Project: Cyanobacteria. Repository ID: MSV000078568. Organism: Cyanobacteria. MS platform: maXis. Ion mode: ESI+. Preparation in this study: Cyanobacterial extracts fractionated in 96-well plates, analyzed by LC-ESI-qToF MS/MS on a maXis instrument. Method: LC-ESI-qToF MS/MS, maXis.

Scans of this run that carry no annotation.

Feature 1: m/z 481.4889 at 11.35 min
strong (>30%): 441.2966 442.3014
medium (5-30%): 141.0674 149.0240 213.1405 219.1427 223.1014 245.1022 275.1622 296.9021 342.2628 345.0402 411.3870 435.2215 474.2899 478.3596 479.1293 479.2335 479.3938

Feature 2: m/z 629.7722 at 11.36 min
strong (>30%): 134.0136 162.0916 165.1201 213.0701 226.9480 245.1232 294.9366 317.0405 317.2059 322.1884 322.8628 359.2148 362.9274 374.2222 381.2911 430.9076 473.4309 486.9245 489.2894 491.3689 517.4226 565.4246 574.0298 582.4552 627.3295 627.3705 627.4188 627.4560

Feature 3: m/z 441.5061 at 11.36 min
strong (>30%): 438.5009 439.5056
medium (5-30%): 134.9999 150.1289 171.0008 183.0978 214.2517 229.2737 243.9440 247.1272 260.1271 336.2480 351.2685 371.0689 371.1589 399.2449 438.2430 438.3652 439.2765 439.3381

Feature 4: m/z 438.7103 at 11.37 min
strong (>30%): 129.9814 135.0036 214.2519 219.0891 226.9568 244.2953 273.0623 275.2002 280.1635 287.0254 301.1745 314.1422 369.0747 371.1592 372.1812 376.2611 382.3369 436.1671

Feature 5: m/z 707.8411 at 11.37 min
strong (>30%): 158.9649 165.0204 227.9531 247.2128 261.1389 265.1378 265.9613 277.1875 292.9649 330.2478 337.0804 427.2871 431.3505 450.2913 455.1979 495.2611 504.9620 505.1408 507.9709 572.9945 639.3978 640.4346 643.4744 645.4785 686.8135 704.5087 704.8148 705.4836

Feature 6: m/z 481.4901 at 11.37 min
strong (>30%): 441.2979 442.3029
medium (5-30%): 103.0697 142.1585 217.0969 240.2600 243.9378 254.2846 287.1434 292.1652 336.1021 399.3960 411.2444 411.7247 413.2279 413.2684 434.3406 462.5095 478.2572 478.4356 479.1670 479.2374 479.2933

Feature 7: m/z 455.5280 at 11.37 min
strong (>30%): 123.0773 139.1194 188.9921 189.0167 226.9568 251.0208 296.3392 305.2801 323.1203 352.2810 353.2963 373.1530 385.2511 389.0760 452.3752 452.5154 452.7857 453.2050 453.3278 453.5280
medium (5-30%): 446.5037 453.2397 453.3769

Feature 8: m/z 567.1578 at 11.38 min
strong (>30%): 158.9624 226.9500 294.9407 362.9247 430.9131 564.3045 565.3740
medium (5-30%): 117.0715 122.0951 175.0916 200.2013 227.1397 227.9501 239.1449 269.3009 282.3190 287.1280 428.9009 448.2164 461.7544 476.3750 501.1019 520.4911 524.3749 547.4496 562.8585 565.3156 565.6281

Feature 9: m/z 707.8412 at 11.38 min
strong (>30%): 153.1277 156.1089 186.0550 210.8571 214.1490 226.9517 237.1553 353.1617 363.9240 373.1607 398.8753 399.3961 427.2996 432.9178 507.1302 525.2911 553.3244 574.0538 599.4445 608.4138 613.0652 639.4067 643.4824 663.4585 673.8397 704.7980 705.5183 705.5659

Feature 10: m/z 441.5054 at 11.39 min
strong (>30%): 438.5020 439.5063
medium (5-30%): 163.1497 201.0298 242.2750 261.1197 273.0919 299.1589 337.1316 356.2269 371.1645 376.2380 422.2434 438.2258 439.2485 439.3402 441.5088

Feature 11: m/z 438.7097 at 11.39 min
strong (>30%): 175.9536 201.0919 214.2568 226.9958 242.2807 243.2857 269.0822 300.9674 315.1092 315.1680 371.1602 398.2398 401.9928 406.2164 417.6768 436.3417 436.4290 437.1525

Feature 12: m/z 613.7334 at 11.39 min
strong (>30%): 108.0760 162.0891 216.9203 225.1053 226.9464 253.2134 282.3324 285.2399 303.0662 317.2071 336.2736 340.0862 361.2344 376.2804 394.0421 441.2904 441.3475 474.9431 479.4154 496.4098 499.3932 546.2772 546.4539 576.8794 611.2586 611.3718 611.4158 611.9213
